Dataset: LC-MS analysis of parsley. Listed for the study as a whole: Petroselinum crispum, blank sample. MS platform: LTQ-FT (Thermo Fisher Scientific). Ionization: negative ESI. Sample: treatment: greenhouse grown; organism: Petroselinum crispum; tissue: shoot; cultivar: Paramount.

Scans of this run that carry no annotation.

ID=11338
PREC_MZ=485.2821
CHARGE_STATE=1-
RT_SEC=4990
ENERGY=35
- 265.046 : 2.1
- 280.187 : 41.2
- 281.208 : 6.0
- 386.381 : 4.6
- 413.217 : 6.4
- 414.313 : 2.1
- 421.344 : 42.2
- 422.372 : 7.5
- 427.202 : 4.8
- 428.281 : 30.6
- 429.311 : 34.3
- 430.381 : 8.3
- 455.303 : 7.3
- 456.411 : 3.0
- 467.295 : 2.6
- 469.312 : 100.0
- 470.296 : 64.1
- 471.396 : 8.4
END

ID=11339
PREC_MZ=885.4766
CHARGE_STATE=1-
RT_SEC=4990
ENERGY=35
- 453.288 : 100.0
END

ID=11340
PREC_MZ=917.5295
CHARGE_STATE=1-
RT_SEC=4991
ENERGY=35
- 337.236 : 7.1
- 338.178 : 2.9
- 339.268 : 50.5
- 485.136 : 66.0
- 486.155 : 2.7
- 754.542 : 7.0
- 770.424 : 16.0
- 771.260 : 100.0
- 772.336 : 4.0
- 899.578 : 2.5
END

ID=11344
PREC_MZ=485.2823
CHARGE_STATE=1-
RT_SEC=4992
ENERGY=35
- 280.181 : 42.5
- 281.277 : 5.5
- 386.317 : 2.8
- 413.315 : 6.9
- 421.352 : 40.1
- 422.387 : 11.8
- 427.425 : 7.6
- 428.289 : 22.5
- 429.287 : 34.0
- 430.334 : 6.6
- 455.332 : 6.3
- 467.439 : 3.7
- 469.271 : 100.0
- 470.263 : 57.3
- 471.327 : 8.2
END

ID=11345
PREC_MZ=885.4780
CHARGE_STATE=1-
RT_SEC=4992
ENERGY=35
- 453.239 : 100.0
END

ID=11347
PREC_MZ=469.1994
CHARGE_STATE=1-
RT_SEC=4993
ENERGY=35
- 145.055 : 26.4
- 162.961 : 15.0
- 200.999 : 5.7
- 267.151 : 2.7
- 280.293 : 3.9
- 293.300 : 2.5
- 305.226 : 12.5
- 321.257 : 2.4
- 323.101 : 23.9
- 349.274 : 8.5
- 405.336 : 11.3
- 406.402 : 4.5
- 407.308 : 3.4
- 409.203 : 2.9
- 412.285 : 2.1
- 413.246 : 5.1
- 425.238 : 100.0
- 426.314 : 3.0
- 450.423 : 7.1
- 451.209 : 11.2
- 451.844 : 2.8
- 453.215 : 6.2
- 454.279 : 5.0
END

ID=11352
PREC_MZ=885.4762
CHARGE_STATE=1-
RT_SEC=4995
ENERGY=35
- 453.348 : 100.0
END

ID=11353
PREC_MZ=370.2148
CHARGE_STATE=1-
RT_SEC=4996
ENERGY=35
- 149.027 : 44.6
- 150.198 : 8.9
- 202.259 : 47.3
- 205.185 : 41.5
- 213.062 : 6.9
- 215.240 : 13.0
- 216.154 : 16.0
- 220.216 : 14.5
- 227.141 : 24.0
- 228.238 : 100.0
- 237.096 : 5.4
- 254.110 : 6.5
- 255.227 : 12.9
- 257.161 : 8.1
- 259.256 : 8.9
- 285.273 : 15.1
- 287.267 : 11.6
- 291.313 : 8.3
- 295.360 : 10.8
- 305.218 : 7.5
- 307.247 : 28.5
- 308.205 : 11.0
- 309.700 : 4.3
- 310.336 : 8.7
- 323.286 : 16.7
- 342.381 : 27.5
- 353.129 : 5.6
- 355.387 : 25.1
END

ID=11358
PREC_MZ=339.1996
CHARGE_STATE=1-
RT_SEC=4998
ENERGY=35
- 169.961 : 6.3
- 182.983 : 100.0
- 183.998 : 6.2
- 197.016 : 4.9
- 211.157 : 3.5
- 225.147 : 2.3
- 239.108 : 4.5
- 275.232 : 5.0
- 295.253 : 3.5
- 297.226 : 3.1
- 321.309 : 8.9
END

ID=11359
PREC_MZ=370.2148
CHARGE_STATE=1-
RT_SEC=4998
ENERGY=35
- 148.985 : 9.4
- 167.129 : 2.9
- 201.100 : 5.7
- 202.029 : 11.7
- 203.170 : 6.5
- 205.168 : 10.6
- 213.133 : 2.8
- 216.154 : 4.9
- 219.228 : 7.0
- 220.121 : 18.2
- 227.271 : 13.4
- 228.263 : 42.9
- 255.157 : 4.2
- 257.129 : 7.0
- 283.184 : 3.8
- 285.277 : 11.0
- 287.157 : 5.6
- 295.277 : 3.6
- 307.356 : 3.7
- 308.271 : 5.5
- 313.177 : 8.5
- 315.285 : 3.8
- 323.385 : 3.3
- 326.308 : 4.3
- 342.340 : 26.5
- 351.348 : 25.2
- 352.260 : 100.0
- 355.336 : 13.8
END

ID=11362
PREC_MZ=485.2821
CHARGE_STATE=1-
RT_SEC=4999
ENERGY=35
- 280.150 : 39.1
- 281.170 : 21.8
- 386.202 : 3.1
- 413.371 : 4.4
- 414.284 : 4.6
- 421.384 : 23.2
- 422.383 : 38.5
- 423.384 : 5.6
- 427.217 : 4.2
- 428.246 : 18.0
- 429.297 : 37.8
- 430.412 : 26.0
- 455.248 : 2.7
- 456.256 : 3.7
- 468.720 : 5.2
- 469.454 : 64.3
- 470.375 : 100.0
- 471.364 : 41.8
- 472.407 : 3.8
END

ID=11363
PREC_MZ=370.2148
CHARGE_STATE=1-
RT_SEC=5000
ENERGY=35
- 149.016 : 10.3
- 150.044 : 2.5
- 167.060 : 4.3
- 188.029 : 4.3
- 189.182 : 2.8
- 191.053 : 2.6
- 200.142 : 2.8
- 202.188 : 12.6
- 203.203 : 7.0
- 205.200 : 21.6
- 213.176 : 3.7
- 216.153 : 8.7
- 219.187 : 2.3
- 220.146 : 12.2
- 228.252 : 43.0
- 229.160 : 3.6
- 232.190 : 3.1
- 255.250 : 13.0
- 257.272 : 4.4
- 285.217 : 8.1
- 304.916 : 2.4
- 313.307 : 5.0
- 326.956 : 3.5
- 333.266 : 2.3
- 342.355 : 21.0
- 351.360 : 32.4
- 352.364 : 100.0
- 354.914 : 7.9
END
